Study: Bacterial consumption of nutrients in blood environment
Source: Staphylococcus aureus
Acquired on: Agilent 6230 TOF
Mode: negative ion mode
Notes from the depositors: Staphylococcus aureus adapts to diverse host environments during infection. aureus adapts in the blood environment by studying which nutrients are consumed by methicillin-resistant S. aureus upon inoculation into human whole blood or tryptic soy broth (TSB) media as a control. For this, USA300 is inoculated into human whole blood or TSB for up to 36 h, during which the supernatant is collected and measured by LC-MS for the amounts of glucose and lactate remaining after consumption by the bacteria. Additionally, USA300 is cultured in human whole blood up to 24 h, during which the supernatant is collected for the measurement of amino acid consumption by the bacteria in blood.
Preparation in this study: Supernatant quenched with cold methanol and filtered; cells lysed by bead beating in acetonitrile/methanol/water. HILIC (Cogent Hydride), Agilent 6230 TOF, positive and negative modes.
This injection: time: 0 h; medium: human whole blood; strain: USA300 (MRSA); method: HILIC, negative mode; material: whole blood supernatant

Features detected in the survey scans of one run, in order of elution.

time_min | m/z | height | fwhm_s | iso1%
9.24 | 382.842 | 8.9e3 | 49 | -
9.25 | 296.881 | 3.6e4 | 50 | -
9.25 | 770.704 | 1.2e4 | 46 | -
9.25 | 838.689 | 1.2e4 | 53 | -
9.25 | 466.804 | 7.1e3 | 45 | -
9.25 | 1088.574 | 6.4e3 | 45 | 51
9.27 | 253.096 | 8.2e3 | 8 | -
9.29 | 516.817 | 3.2e4 | 69 | -
9.29 | 786.687 | 9.6e3 | 40 | -
9.29 | 853.669 | 6.4e3 | 45 | -
9.29 | 550.764 | 6.4e3 | 37 | -
9.30 | 784.677 | 1.2e4 | 41 | -
9.30 | 618.754 | 9.9e3 | 49 | -
9.30 | 632.729 | 7.6e3 | 44 | -
9.32 | 448.829 | 3.3e4 | 54 | -
9.34 | 380.842 | 2.7e4 | 44 | -
9.34 | 616.753 | 1.9e4 | 47 | -
9.34 | 1006.615 | 8.5e3 | 45 | 46
9.34 | 769.706 | 7.0e3 | 43 | -
9.35 | 760.691 | 6.8e3 | 54 | -
9.37 | 450.828 | 1.3e4 | 51 | -
9.37 | 145.961 | 8.5e3 | 9 | -
9.37 | 870.652 | 7.7e3 | 41 | -
9.37 | 1038.011 | 6.7e3 | 26 | -
9.37 | 297.153 | 6.4e3 | 7 | -
9.39 | 922.653 | 9.7e3 | 53 | -
9.40 | 111.850 | 8.3e3 | 9 | -
9.44 | 130.957 | 3.0e4 | 72 | -
9.44 | 136.995 | 7.2e3 | 17 | -
9.44 | 758.679 | 6.4e3 | 49 | -
9.45 | 331.002 | 1.2e4 | 34 | -
9.45 | 214.919 | 1.1e4 | 44 | -
9.49 | 181.975 | 6.9e3 | 8 | -
9.50 | 136.991 | 7.7e3 | 13 | -
9.50 | 676.726 | 7.1e3 | 66 | -
9.54 | 828.673 | 6.8e3 | 62 | -
9.55 | 63.982 | 7.1e3 | 68 | -
9.55 | 894.649 | 6.5e3 | 50 | -
9.57 | 826.665 | 7.5e3 | 47 | -
9.59 | 234.101 | 9.5e3 | 32 | -
